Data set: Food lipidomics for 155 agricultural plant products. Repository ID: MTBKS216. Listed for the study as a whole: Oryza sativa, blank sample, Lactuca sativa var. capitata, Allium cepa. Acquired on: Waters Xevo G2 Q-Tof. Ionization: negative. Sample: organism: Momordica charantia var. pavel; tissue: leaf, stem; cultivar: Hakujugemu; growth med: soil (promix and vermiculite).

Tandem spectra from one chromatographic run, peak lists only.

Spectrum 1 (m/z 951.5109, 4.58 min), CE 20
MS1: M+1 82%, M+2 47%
- S 40-100%: 951.511
- M 10-40%: 540.165, 555.190, 556.198, 557.178
- W 0-10%: 541.139, 541.171, 554.179, 609.204, 626.200, 627.204, 905.503, 906.495, 907.499

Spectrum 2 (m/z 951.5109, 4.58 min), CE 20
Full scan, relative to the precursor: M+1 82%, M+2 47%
- S 40-100%: 951.507
- M 10-40%: 540.161, 554.181, 555.186, 556.189, 626.193
- W 0-10%: 555.075, 557.192, 596.183, 627.206, 628.199, 905.506, 906.505, 907.525

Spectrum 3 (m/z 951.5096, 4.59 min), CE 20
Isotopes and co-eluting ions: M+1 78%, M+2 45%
- S 40-100%: 951.502
- M 10-40%: 540.174, 554.176, 555.185, 556.185
- W 0-10%: 161.013, 314.771, 541.164, 556.212, 557.184, 626.197, 627.173, 627.214, 907.532

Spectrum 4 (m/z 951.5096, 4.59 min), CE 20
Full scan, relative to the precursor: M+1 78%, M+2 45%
- S 40-100%: 951.515
- M 10-40%: 540.160, 554.183, 555.188, 556.183
- W 0-10%: 541.174, 553.163, 557.190, 626.198, 627.198, 627.227, 628.209, 905.498, 907.525

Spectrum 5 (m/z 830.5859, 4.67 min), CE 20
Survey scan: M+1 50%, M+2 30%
- S 40-100%: 279.232, 770.560
- M 10-40%: 280.236, 283.264, 284.257, 771.576, 772.588, 830.584
- W 0-10%: 176.835, 224.075, 281.247, 282.246, 508.337, 688.184

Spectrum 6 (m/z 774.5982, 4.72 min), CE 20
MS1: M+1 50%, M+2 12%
- S 40-100%: 110.984, 774.601
- W 0-10%: 390.228, 390.259, 408.242, 673.516

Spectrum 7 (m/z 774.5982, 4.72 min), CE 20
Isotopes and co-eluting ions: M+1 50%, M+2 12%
- S 40-100%: 774.602
- M 10-40%: 110.985
- W 0-10%: 255.239, 501.716

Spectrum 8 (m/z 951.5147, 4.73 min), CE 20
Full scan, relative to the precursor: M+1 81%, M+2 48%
- S 40-100%: 555.189, 951.513
- M 10-40%: 540.159, 554.178, 556.194
- W 0-10%: 541.183, 542.180, 550.195, 557.446, 626.205, 627.211, 905.535, 906.489, 907.518

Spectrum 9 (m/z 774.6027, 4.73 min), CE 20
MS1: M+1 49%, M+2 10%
- S 40-100%: 774.597
- M 10-40%: 110.984
- W 0-10%: 255.237, 539.316, 761.987

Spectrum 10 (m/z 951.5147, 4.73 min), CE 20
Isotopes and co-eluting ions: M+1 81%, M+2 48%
- S 40-100%: 555.188, 951.509
- M 10-40%: 540.167, 554.182, 556.194, 627.204, 905.518
- W 0-10%: 553.159, 557.167, 557.202, 626.204, 628.219, 906.506, 907.505

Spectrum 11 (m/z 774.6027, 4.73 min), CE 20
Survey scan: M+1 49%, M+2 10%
- S 40-100%: 110.986, 774.598
- W 0-10%: 277.219, 383.364

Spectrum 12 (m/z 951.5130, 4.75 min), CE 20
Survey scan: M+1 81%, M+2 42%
- S 40-100%: 555.185, 951.509
- M 10-40%: 540.167, 554.183, 556.191
- W 0-10%: 541.164, 553.169, 557.195, 626.208, 627.204, 628.217, 905.506, 906.506, 907.473

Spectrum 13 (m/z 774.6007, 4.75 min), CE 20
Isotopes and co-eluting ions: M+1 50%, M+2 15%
- S 40-100%: 110.984, 774.602
- W 0-10%: 111.062, 390.228, 763.196

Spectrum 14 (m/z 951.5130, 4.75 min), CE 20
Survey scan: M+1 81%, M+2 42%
- S 40-100%: 951.512
- M 10-40%: 540.166, 555.189, 556.193
- W 0-10%: 541.168, 553.170, 554.185, 557.190, 626.200, 627.202, 628.214, 905.498, 906.520, 907.519

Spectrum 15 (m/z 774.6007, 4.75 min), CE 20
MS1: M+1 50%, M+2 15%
- S 40-100%: 110.985, 774.601
- W 0-10%: 111.990, 408.266

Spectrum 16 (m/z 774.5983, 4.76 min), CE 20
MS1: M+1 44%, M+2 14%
- S 40-100%: 110.984, 774.602
- W 0-10%: 111.085, 111.989, 358.068, 365.320, 742.636

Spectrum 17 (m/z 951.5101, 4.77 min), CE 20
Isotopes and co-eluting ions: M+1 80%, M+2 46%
- S 40-100%: 555.188, 951.510
- M 10-40%: 540.164, 554.180, 556.193
- W 0-10%: 541.170, 553.166, 554.145, 557.187, 626.204, 627.201, 628.221, 905.515, 906.514

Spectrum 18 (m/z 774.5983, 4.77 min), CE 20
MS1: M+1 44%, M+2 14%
- S 40-100%: 110.984, 774.601

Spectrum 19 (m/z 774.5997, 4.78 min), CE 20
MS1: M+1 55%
- S 40-100%: 774.597
- M 10-40%: 110.985
- W 0-10%: 111.029, 391.241, 439.382

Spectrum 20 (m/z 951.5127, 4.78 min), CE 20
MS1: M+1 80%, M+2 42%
- S 40-100%: 555.183, 951.513
- M 10-40%: 540.161, 554.187, 556.190
- W 0-10%: 497.187, 541.166, 542.162, 550.175, 557.185, 626.202, 627.210, 905.485, 906.500

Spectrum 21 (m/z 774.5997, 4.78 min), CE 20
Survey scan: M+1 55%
- S 40-100%: 774.596
- M 10-40%: 110.985
- W 0-10%: 111.136, 111.986, 140.029, 452.338, 579.062, 752.515

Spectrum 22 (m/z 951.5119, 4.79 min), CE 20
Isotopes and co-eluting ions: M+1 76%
- S 40-100%: 555.188, 951.516
- M 10-40%: 540.165, 554.178, 556.193
- W 0-10%: 537.190, 541.174, 551.183, 626.206, 627.201, 628.210, 629.195, 905.527, 907.516

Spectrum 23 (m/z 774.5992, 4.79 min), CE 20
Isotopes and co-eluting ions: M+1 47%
- S 40-100%: 110.984, 774.602
- W 0-10%: 383.366, 390.226, 511.180, 764.905

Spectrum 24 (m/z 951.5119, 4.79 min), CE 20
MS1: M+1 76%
- S 40-100%: 951.515
- M 10-40%: 540.169, 554.168, 555.188, 556.190, 905.484
- W 0-10%: 541.169, 556.232, 557.200, 626.211, 627.205, 628.217, 906.527, 907.508

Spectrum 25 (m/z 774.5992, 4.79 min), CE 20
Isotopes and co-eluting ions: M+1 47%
- S 40-100%: 774.596
- M 10-40%: 110.983
- W 0-10%: 413.989, 418.236, 459.790, 651.138

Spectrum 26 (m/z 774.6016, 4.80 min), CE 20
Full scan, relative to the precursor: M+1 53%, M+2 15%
- S 40-100%: 110.984, 774.607
- W 0-10%: 113.000, 390.236, 390.251, 516.534, 537.061, 648.736, 681.304

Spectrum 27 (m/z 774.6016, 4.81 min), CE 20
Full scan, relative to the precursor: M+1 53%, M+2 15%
- S 40-100%: 774.596
- M 10-40%: 110.984
- W 0-10%: 110.992, 255.231, 383.357, 413.851, 469.231, 483.329, 548.346, 663.357, 771.783

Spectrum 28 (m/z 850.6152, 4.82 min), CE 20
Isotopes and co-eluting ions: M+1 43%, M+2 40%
- S 40-100%: 410.363, 814.644, 815.640, 850.611
- M 10-40%: 816.650
- W 0-10%: 101.023, 113.023, 119.036, 355.333, 634.582, 652.582, 652.760, 805.473, 814.872

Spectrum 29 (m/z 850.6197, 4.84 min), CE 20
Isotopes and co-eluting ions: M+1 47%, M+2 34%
- S 40-100%: 410.365, 814.643, 850.624
- M 10-40%: 161.117, 179.057, 411.372, 815.642, 816.663
- W 0-10%: 101.026, 161.046, 256.240, 309.311, 352.353, 355.314

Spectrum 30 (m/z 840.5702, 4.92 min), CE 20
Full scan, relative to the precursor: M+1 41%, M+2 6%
- S 40-100%: 339.324, 753.542
- M 10-40%: 152.994, 277.225, 340.315, 340.336, 475.318, 493.313, 754.557
- W 0-10%: 165.988, 278.217, 476.313, 493.344, 753.719

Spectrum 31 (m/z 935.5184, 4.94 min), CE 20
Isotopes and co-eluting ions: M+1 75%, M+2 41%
- S 40-100%: 935.512
- M 10-40%: 526.186, 541.213, 889.523
- W 0-10%: 460.925, 527.174, 528.189, 540.204, 542.211, 595.214, 615.234, 678.214, 890.510, 916.950

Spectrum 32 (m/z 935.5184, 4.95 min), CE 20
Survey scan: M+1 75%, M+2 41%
- S 40-100%: 935.513
- M 10-40%: 526.202, 541.213, 542.218, 889.529, 890.510
- W 0-10%: 526.165, 527.184, 529.179, 537.214, 542.177, 554.212, 613.233, 853.684

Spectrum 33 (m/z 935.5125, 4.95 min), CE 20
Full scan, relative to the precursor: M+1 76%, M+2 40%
- S 40-100%: 935.520
- M 10-40%: 526.178, 540.198, 541.207, 542.210, 889.530
- W 0-10%: 527.187, 539.204, 554.237, 569.235, 599.207, 612.212, 613.250, 890.502

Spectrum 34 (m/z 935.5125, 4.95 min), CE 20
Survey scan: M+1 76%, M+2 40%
- S 40-100%: 935.509
- M 10-40%: 508.198, 526.185, 541.214, 543.214
- W 0-10%: 527.199, 528.189, 540.204, 542.216, 612.230, 613.244, 614.213, 889.509, 890.522

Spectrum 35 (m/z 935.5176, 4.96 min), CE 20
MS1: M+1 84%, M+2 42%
- S 40-100%: 935.514
- M 10-40%: 526.185, 541.208, 542.218
- W 0-10%: 540.189, 542.188, 543.209, 612.219, 613.246, 632.188, 770.266, 889.517, 890.513, 891.510

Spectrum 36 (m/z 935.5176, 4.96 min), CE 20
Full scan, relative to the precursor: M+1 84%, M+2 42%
- S 40-100%: 935.515
- M 10-40%: 526.195, 541.207, 542.217
- W 0-10%: 527.183, 540.185, 540.217, 541.352, 543.207, 612.216, 613.244, 889.517, 890.508, 891.498

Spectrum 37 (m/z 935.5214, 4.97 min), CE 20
- S 40-100%: 935.524
- M 10-40%: 541.211, 542.215
- W 0-10%: 526.182, 536.207, 539.225, 540.190, 543.195, 551.622, 613.209, 615.252, 889.520, 890.444, 890.504

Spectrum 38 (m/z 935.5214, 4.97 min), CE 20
- S 40-100%: 935.515
- M 10-40%: 541.209, 889.527
- W 0-10%: 526.176, 527.186, 528.172, 540.203, 542.221, 543.213, 612.219, 613.199, 613.239, 614.224, 891.531

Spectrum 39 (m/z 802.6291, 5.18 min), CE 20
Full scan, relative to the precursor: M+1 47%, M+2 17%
- S 40-100%: 110.987, 802.630
- W 0-10%: 125.043, 150.035, 181.173, 208.925, 279.234, 281.254, 411.379, 411.398, 426.505, 457.846, 534.201, 744.558

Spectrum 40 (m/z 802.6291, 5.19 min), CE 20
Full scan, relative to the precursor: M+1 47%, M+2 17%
- S 40-100%: 110.985, 802.630
- W 0-10%: 111.984, 112.988, 412.379, 466.434, 583.352, 609.238, 654.584, 770.628

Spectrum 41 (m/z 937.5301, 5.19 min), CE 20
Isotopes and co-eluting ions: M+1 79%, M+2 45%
- S 40-100%: 937.530
- M 10-40%: 526.184, 541.209, 542.210
- W 0-10%: 527.190, 528.179, 540.199, 541.440, 543.214, 612.222, 613.230, 614.229, 891.525, 892.530

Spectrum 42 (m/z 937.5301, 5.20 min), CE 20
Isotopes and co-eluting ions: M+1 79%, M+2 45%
- S 40-100%: 937.535
- M 10-40%: 526.186, 541.209, 542.209
- W 0-10%: 527.193, 528.188, 540.199, 543.204, 612.217, 613.231, 614.223, 891.524, 892.521, 893.537

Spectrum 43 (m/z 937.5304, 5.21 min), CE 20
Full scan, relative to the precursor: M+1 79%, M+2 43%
- S 40-100%: 937.530
- M 10-40%: 526.187, 541.208, 542.209
- W 0-10%: 527.188, 528.191, 540.199, 543.211, 612.219, 613.231, 614.229, 891.526, 892.531, 893.529

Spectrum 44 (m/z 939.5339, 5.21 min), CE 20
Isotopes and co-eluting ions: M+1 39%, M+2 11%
- S 40-100%: 937.529, 939.535
- M 10-40%: 526.181, 527.187, 541.207, 542.210, 543.211
- W 0-10%: 528.189, 540.200, 612.218, 613.232, 614.226, 892.533, 893.526

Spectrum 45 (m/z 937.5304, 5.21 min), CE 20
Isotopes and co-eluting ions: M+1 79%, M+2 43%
- S 40-100%: 937.530
- M 10-40%: 526.184, 541.208, 542.211
- W 0-10%: 527.189, 539.196, 540.203, 543.208, 612.217, 613.226, 614.231, 891.525, 892.529, 893.532

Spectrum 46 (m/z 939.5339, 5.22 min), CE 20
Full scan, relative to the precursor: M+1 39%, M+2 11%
- S 40-100%: 937.530, 939.534
- M 10-40%: 526.183, 541.207, 542.210, 543.211, 892.529
- W 0-10%: 527.186, 528.185, 540.196, 544.216, 613.228, 614.227, 893.527

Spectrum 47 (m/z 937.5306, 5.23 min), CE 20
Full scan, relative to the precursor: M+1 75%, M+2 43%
- S 40-100%: 937.531
- M 10-40%: 526.183, 541.208, 542.209
- W 0-10%: 527.188, 539.188, 540.202, 543.209, 612.222, 613.228, 614.233, 891.531, 892.535, 893.535

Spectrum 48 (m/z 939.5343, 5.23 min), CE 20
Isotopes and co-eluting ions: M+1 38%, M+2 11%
- S 40-100%: 937.529, 939.535
- M 10-40%: 526.186, 527.188, 541.208, 542.211, 543.210, 892.532
- W 0-10%: 528.188, 540.199, 613.229, 614.226, 891.528, 893.526

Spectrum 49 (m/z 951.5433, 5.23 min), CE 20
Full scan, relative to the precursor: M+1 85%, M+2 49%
- S 40-100%: 951.539
- M 10-40%: 526.189, 541.206, 542.205, 891.523
- W 0-10%: 483.191, 527.183, 537.201, 540.204, 556.201, 612.232, 613.220, 893.516, 893.823

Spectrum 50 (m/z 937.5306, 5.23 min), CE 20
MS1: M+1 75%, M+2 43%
- S 40-100%: 937.532
- M 10-40%: 526.185, 541.209, 542.212
- W 0-10%: 527.189, 528.185, 540.198, 543.208, 612.224, 613.227, 614.229, 891.526, 892.527, 893.528

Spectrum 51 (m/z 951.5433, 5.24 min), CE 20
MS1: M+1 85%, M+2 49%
- S 40-100%: 951.544
- M 10-40%: 526.185, 541.206
- W 0-10%: 483.202, 527.197, 540.198, 541.471, 542.212, 556.192, 595.218, 612.219, 613.234, 891.519, 892.473

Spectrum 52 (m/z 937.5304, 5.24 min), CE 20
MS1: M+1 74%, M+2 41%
- S 40-100%: 937.532
- M 10-40%: 526.186, 541.208, 542.211
- W 0-10%: 527.188, 528.190, 540.201, 543.212, 612.224, 613.227, 614.229, 891.527, 892.528, 893.533

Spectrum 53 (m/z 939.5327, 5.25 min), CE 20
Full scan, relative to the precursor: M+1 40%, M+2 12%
- S 40-100%: 937.532, 939.535
- M 10-40%: 526.188, 527.190, 541.208, 542.211, 543.209, 892.530
- W 0-10%: 528.187, 540.200, 613.228, 614.229, 891.526, 893.528

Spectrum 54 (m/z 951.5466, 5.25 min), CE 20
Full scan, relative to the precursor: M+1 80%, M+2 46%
- S 40-100%: 951.545
- M 10-40%: 540.206, 541.207, 542.217, 892.525
- W 0-10%: 526.177, 527.187, 543.222, 612.226, 613.210, 613.244, 614.215, 891.538, 893.515

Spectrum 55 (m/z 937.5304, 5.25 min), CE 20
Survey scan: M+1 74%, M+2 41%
- S 40-100%: 937.530
- M 10-40%: 526.185, 541.208, 542.211
- W 0-10%: 527.190, 528.186, 540.201, 543.211, 612.222, 613.226, 614.230, 891.526, 892.529, 893.529

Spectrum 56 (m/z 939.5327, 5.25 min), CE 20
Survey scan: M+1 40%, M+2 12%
- S 40-100%: 937.531, 939.533
- M 10-40%: 526.186, 527.190, 541.206, 542.210, 543.210, 892.529
- W 0-10%: 528.190, 540.200, 613.225, 614.229, 891.524, 893.529

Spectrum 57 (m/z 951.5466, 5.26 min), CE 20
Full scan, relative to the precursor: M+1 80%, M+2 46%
- S 40-100%: 951.549
- M 10-40%: 526.184, 541.210, 542.199
- W 0-10%: 483.213, 527.183, 540.188, 543.210, 612.231, 613.226, 614.243, 891.542, 892.509, 893.541

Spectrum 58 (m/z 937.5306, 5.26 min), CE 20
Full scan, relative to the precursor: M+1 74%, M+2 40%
- S 40-100%: 937.530
- M 10-40%: 526.185, 541.208, 542.209
- W 0-10%: 527.189, 528.188, 540.200, 543.211, 612.223, 613.229, 614.230, 891.525, 892.528, 893.532

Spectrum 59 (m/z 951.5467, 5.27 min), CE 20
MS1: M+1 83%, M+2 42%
- S 40-100%: 951.547
- M 10-40%: 526.183, 541.211, 542.213
- W 0-10%: 483.200, 527.188, 539.193, 540.191, 543.219, 612.232, 613.220, 614.216, 891.530, 892.537

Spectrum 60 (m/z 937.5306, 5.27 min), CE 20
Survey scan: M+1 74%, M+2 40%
- S 40-100%: 937.529
- M 10-40%: 526.185, 541.208, 542.210
- W 0-10%: 527.186, 528.184, 540.200, 543.211, 612.220, 613.225, 614.229, 891.524, 892.527, 893.528

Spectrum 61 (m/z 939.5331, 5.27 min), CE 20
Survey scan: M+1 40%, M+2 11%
- S 40-100%: 937.530, 939.533
- M 10-40%: 526.184, 527.185, 541.206, 542.210, 543.208, 892.527
- W 0-10%: 528.184, 540.198, 612.222, 613.227, 614.229, 893.531

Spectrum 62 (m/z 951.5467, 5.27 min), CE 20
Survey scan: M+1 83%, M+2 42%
- S 40-100%: 951.551
- M 10-40%: 526.187, 541.205, 542.211
- W 0-10%: 482.197, 483.211, 484.221, 526.154, 527.188, 540.206, 543.196, 613.221, 891.522, 892.527

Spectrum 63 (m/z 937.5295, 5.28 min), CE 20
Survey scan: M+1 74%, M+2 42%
- S 40-100%: 937.529
- M 10-40%: 526.185, 541.208, 542.211
- W 0-10%: 527.187, 528.189, 540.202, 543.210, 612.220, 613.229, 614.228, 891.528, 892.527, 893.529

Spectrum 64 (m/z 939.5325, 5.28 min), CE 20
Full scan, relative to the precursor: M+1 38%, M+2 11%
- S 40-100%: 937.530, 939.534
- M 10-40%: 526.186, 527.189, 541.207, 542.210, 543.210, 892.525
- W 0-10%: 528.186, 540.198, 612.224, 613.226, 614.226, 893.528

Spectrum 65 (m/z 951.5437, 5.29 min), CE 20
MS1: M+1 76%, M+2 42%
- S 40-100%: 951.542
- M 10-40%: 526.182, 527.186, 541.206, 542.202
- W 0-10%: 495.194, 526.140, 537.213, 538.220, 540.208, 612.226, 613.229, 891.521, 892.540

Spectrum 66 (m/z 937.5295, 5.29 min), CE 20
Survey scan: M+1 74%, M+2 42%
- S 40-100%: 937.531
- M 10-40%: 526.184, 541.208, 542.211
- W 0-10%: 527.187, 528.187, 540.201, 543.207, 612.219, 613.229, 614.229, 891.524, 892.525, 893.529

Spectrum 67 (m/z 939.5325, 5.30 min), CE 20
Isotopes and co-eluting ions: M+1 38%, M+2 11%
- S 40-100%: 937.534, 939.535
- M 10-40%: 541.210, 542.211, 543.212
- W 0-10%: 526.188, 527.191, 528.188, 540.205, 613.226, 614.233, 891.528, 892.529, 893.534

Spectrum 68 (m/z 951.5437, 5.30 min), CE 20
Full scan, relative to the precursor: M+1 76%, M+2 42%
- S 40-100%: 951.550
- M 10-40%: 541.213, 892.539
- W 0-10%: 509.197, 526.191, 527.185, 540.199, 542.214, 556.180, 612.209, 613.221, 614.223, 891.527, 905.515

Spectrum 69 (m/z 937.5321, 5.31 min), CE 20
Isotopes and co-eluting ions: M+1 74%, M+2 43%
- S 40-100%: 937.533
- M 10-40%: 526.188, 541.209, 542.213
- W 0-10%: 527.189, 528.188, 540.203, 543.211, 612.222, 613.231, 614.227, 891.528, 892.530, 893.530

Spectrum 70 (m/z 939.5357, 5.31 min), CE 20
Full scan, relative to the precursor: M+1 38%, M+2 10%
- S 40-100%: 937.536, 939.539
- M 10-40%: 526.188, 541.212, 542.213, 543.211
- W 0-10%: 527.190, 528.191, 540.203, 612.229, 613.232, 614.228, 892.534, 893.534

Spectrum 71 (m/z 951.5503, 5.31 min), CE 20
- S 40-100%: 951.546
- M 10-40%: 540.197, 541.214, 542.206, 891.554
- W 0-10%: 483.209, 509.207, 526.186, 527.187, 536.220, 543.205, 613.227, 614.222, 892.525

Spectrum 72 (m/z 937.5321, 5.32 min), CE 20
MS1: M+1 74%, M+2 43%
- S 40-100%: 937.534
- M 10-40%: 526.188, 541.212, 542.216
- W 0-10%: 527.192, 528.190, 540.202, 543.212, 612.225, 613.233, 614.230, 891.533, 892.533, 893.535

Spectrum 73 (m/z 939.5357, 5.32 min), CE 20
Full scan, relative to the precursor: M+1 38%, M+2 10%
- S 40-100%: 937.535, 939.538
- M 10-40%: 527.191, 541.210, 542.211, 543.212
- W 0-10%: 526.188, 528.194, 540.204, 544.210, 613.226, 614.232, 892.532, 893.537

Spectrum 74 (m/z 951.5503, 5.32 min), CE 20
- S 40-100%: 951.546
- M 10-40%: 526.186, 540.208, 541.212
- W 0-10%: 527.189, 528.163, 537.214, 542.193, 542.232, 555.179, 613.239, 891.529, 893.446, 907.517

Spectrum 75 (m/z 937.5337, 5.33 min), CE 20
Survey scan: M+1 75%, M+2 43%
- S 40-100%: 937.533
- M 10-40%: 541.211, 542.211
- W 0-10%: 526.188, 527.189, 528.185, 540.205, 543.211, 612.224, 613.229, 614.230, 891.530, 892.533, 893.536

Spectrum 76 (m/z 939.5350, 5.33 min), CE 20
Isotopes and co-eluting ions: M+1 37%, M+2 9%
- S 40-100%: 939.536
- M 10-40%: 526.186, 527.190, 541.208, 542.213, 543.211, 937.535
- W 0-10%: 528.189, 540.204, 544.217, 613.228, 614.226, 892.531, 893.530

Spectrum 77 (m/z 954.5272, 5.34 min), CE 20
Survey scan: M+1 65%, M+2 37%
- S 40-100%: 954.538
- M 10-40%: 541.199, 542.207, 543.221, 892.530, 952.542
- W 0-10%: 277.221, 528.171, 539.220, 540.186, 544.198, 613.217, 717.532, 907.608

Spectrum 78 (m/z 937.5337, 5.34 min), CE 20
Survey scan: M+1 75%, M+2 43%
- S 40-100%: 937.531
- M 10-40%: 541.211, 542.213
- W 0-10%: 526.188, 527.189, 528.178, 540.201, 543.210, 612.223, 613.233, 614.235, 891.533, 892.529, 893.529

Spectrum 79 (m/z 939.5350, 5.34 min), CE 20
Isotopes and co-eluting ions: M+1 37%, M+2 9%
- S 40-100%: 937.532, 939.536
- M 10-40%: 527.190, 541.211, 542.213, 543.211
- W 0-10%: 526.189, 528.188, 540.196, 544.216, 613.214, 614.226, 892.532, 893.528

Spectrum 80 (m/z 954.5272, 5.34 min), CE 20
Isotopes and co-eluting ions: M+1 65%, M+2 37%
- S 40-100%: 954.531
- M 10-40%: 113.003, 952.546
- W 0-10%: 112.984, 468.153, 469.216, 526.181, 526.208, 527.170, 541.233, 543.210, 614.264, 615.228, 907.533

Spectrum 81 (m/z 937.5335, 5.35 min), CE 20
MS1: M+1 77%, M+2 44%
- S 40-100%: 937.533
- M 10-40%: 526.190, 541.211, 542.213
- W 0-10%: 527.187, 528.186, 540.202, 543.210, 612.222, 613.230, 614.234, 891.525, 892.521, 893.528

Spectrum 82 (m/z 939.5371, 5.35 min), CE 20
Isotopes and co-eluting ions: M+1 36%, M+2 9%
- S 40-100%: 937.535, 939.534
- M 10-40%: 527.190, 541.205, 542.212, 543.218
- W 0-10%: 526.188, 528.181, 540.202, 612.226, 613.221, 614.234, 892.529, 893.522

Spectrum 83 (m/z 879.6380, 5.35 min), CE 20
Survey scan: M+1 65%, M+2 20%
- S 40-100%: 842.673, 843.682
- M 10-40%: 149.056, 277.229, 337.338, 438.387, 440.409, 662.613, 844.681
- W 0-10%: 101.021, 131.039, 277.211, 592.898, 662.659

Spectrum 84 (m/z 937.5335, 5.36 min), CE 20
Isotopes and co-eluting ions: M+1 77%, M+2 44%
- S 40-100%: 937.531
- M 10-40%: 526.186, 541.211, 542.212
- W 0-10%: 527.191, 528.184, 540.203, 543.210, 612.214, 613.229, 614.233, 891.526, 892.524, 893.534

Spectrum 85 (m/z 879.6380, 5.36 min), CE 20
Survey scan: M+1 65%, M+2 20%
- S 40-100%: 842.678, 843.670
- M 10-40%: 113.017, 119.043, 179.050, 277.219, 351.188, 438.390, 439.398, 681.616
- W 0-10%: 383.350, 438.367, 438.660, 827.812

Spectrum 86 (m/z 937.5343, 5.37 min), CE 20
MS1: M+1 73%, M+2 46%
- S 40-100%: 937.535
- M 10-40%: 526.191, 541.210, 542.214
- W 0-10%: 527.187, 537.216, 540.212, 543.221, 612.230, 613.228, 614.244, 891.526, 892.536, 893.540

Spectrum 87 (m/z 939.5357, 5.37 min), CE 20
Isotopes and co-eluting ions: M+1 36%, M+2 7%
- S 40-100%: 937.533, 939.540
- M 10-40%: 526.186, 527.183, 541.211, 542.212, 543.219, 892.515, 894.551
- W 0-10%: 528.185, 540.196, 543.961, 613.238, 893.544

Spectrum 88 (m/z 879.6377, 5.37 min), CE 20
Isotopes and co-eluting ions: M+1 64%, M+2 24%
- S 40-100%: 277.227, 438.391, 879.641
- M 10-40%: 426.391, 816.972, 842.628, 842.690, 843.681
- W 0-10%: 113.023, 150.049, 179.057, 321.227, 615.416, 844.708

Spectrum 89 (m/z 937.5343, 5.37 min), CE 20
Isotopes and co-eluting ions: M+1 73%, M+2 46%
- S 40-100%: 937.533
- M 10-40%: 526.189, 541.209, 542.207
- W 0-10%: 527.190, 540.201, 541.156, 543.212, 612.229, 613.230, 614.244, 891.522, 892.534, 893.497

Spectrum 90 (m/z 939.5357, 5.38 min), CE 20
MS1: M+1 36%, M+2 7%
- S 40-100%: 939.540
- M 10-40%: 526.196, 541.181, 541.219, 542.211, 543.207, 613.226, 892.533, 937.538
- W 0-10%: 527.195, 528.185, 540.206, 544.206, 614.235

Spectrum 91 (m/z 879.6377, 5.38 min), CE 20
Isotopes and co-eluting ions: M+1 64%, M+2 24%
- S 40-100%: 879.631
- M 10-40%: 258.883, 278.218, 438.401, 517.610, 842.676
- W 0-10%: 101.025, 179.063, 277.215, 337.334, 353.344, 438.375, 843.730, 844.681
